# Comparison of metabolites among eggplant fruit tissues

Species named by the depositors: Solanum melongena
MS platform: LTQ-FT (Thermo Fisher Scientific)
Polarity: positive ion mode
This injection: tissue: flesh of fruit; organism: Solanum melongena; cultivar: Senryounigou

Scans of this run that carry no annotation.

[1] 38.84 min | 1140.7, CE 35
mz 879.6 abund 3
mz 982.5 abund 2
mz 1010.6 abund 6
mz 1053.7 abund 4
mz 1054.7 abund 3
mz 1081.6 abund 100
mz 1082.7 abund 66
mz 1083.6 abund 22
mz 1084.5 abund 8
mz 1111.6 abund 3
mz 1121.6 abund 39
mz 1122.7 abund 24
mz 1123.8 abund 13

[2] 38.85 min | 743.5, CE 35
mz 261.5 abund 5
mz 307.2 abund 6
mz 311.3 abund 10
mz 315.3 abund 4
mz 317.3 abund 4
mz 335.3 abund 4
mz 338.4 abund 10
mz 353.5 abund 4
mz 391.1 abund 4
mz 415.2 abund 5
mz 449.2 abund 3
mz 467.3 abund 4
mz 571.5 abund 100
mz 598.4 abund 7
mz 599.6 abund 48
mz 600.6 abund 16
mz 601.5 abund 13
mz 607.7 abund 7
mz 608.5 abund 4
mz 617.5 abund 8
mz 623.9 abund 6
mz 629.5 abund 16
mz 646.9 abund 4
mz 656.3 abund 5
mz 680.4 abund 5
mz 693.5 abund 12
mz 694.3 abund 10
mz 725.2 abund 26

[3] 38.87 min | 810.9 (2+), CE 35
mz 308.4 abund 3
mz 666.3 abund 26
mz 679.8 abund 34
mz 680.6 abund 39
mz 681.6 abund 4
mz 722.7 abund 12
mz 723.8 abund 4
mz 727.6 abund 6
mz 728.5 abund 3
mz 736.6 abund 100
mz 737.6 abund 20
mz 788.2 abund 19
mz 789.1 abund 6
mz 792.8 abund 3
mz 793.6 abund 7
mz 794.5 abund 2
mz 994.5 abund 4
mz 995.6 abund 4
mz 1065.6 abund 7
mz 1066.6 abund 5
mz 1164.7 abund 20
mz 1165.7 abund 12
mz 1166.8 abund 3
mz 1221.6 abund 6
mz 1222.7 abund 5

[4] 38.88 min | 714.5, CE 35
mz 573.5 abund 100
mz 574.5 abund 39
mz 600.5 abund 5
mz 601.6 abund 4

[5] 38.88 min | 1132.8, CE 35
mz 1043.5 abund 4
mz 1101.5 abund 100
mz 1102.5 abund 5

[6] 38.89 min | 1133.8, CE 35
mz 892.4 abund 2
mz 1043.5 abund 4
mz 1044.4 abund 3
mz 1101.5 abund 100
mz 1102.6 abund 45

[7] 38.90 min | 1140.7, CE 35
mz 1010.7 abund 3
mz 1011.7 abund 2
mz 1053.7 abund 4
mz 1081.6 abund 100
mz 1082.7 abund 58
mz 1083.7 abund 21
mz 1084.7 abund 6
mz 1111.7 abund 2
mz 1121.7 abund 37
mz 1122.7 abund 20
mz 1123.7 abund 11
mz 1124.8 abund 3

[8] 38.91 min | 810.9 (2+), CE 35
mz 308.3 abund 5
mz 439.5 abund 3
mz 665.9 abund 14
mz 666.6 abund 9
mz 672.2 abund 3
mz 680.1 abund 65
mz 681.1 abund 14
mz 722.4 abund 9
mz 723.2 abund 9
mz 727.6 abund 3
mz 728.2 abund 6
mz 736.6 abund 100
mz 737.7 abund 21
mz 788.2 abund 16
mz 789.1 abund 6
mz 793.2 abund 8
mz 794.0 abund 5
mz 994.6 abund 5
mz 995.5 abund 2
mz 1065.6 abund 9
mz 1066.5 abund 5
mz 1164.6 abund 25
mz 1165.6 abund 13
mz 1166.6 abund 2
mz 1221.7 abund 8
mz 1222.6 abund 8
mz 1223.6 abund 2
mz 1358.7 abund 2

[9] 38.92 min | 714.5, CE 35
mz 573.5 abund 100
mz 574.5 abund 34
mz 600.5 abund 4
mz 601.7 abund 5

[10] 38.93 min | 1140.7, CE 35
mz 914.7 abund 3
mz 1010.5 abund 4
mz 1011.3 abund 2
mz 1053.6 abund 3
mz 1054.7 abund 2
mz 1081.6 abund 100
mz 1082.7 abund 59
mz 1083.6 abund 22
mz 1084.6 abund 6
mz 1111.7 abund 2
mz 1121.7 abund 36
mz 1122.7 abund 25
mz 1123.7 abund 9

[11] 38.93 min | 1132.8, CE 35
mz 665.5 abund 2
mz 892.2 abund 2
mz 1043.5 abund 4
mz 1101.4 abund 100
mz 1102.5 abund 5

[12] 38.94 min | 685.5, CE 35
mz 317.4 abund 8
mz 573.5 abund 100
mz 574.5 abund 7
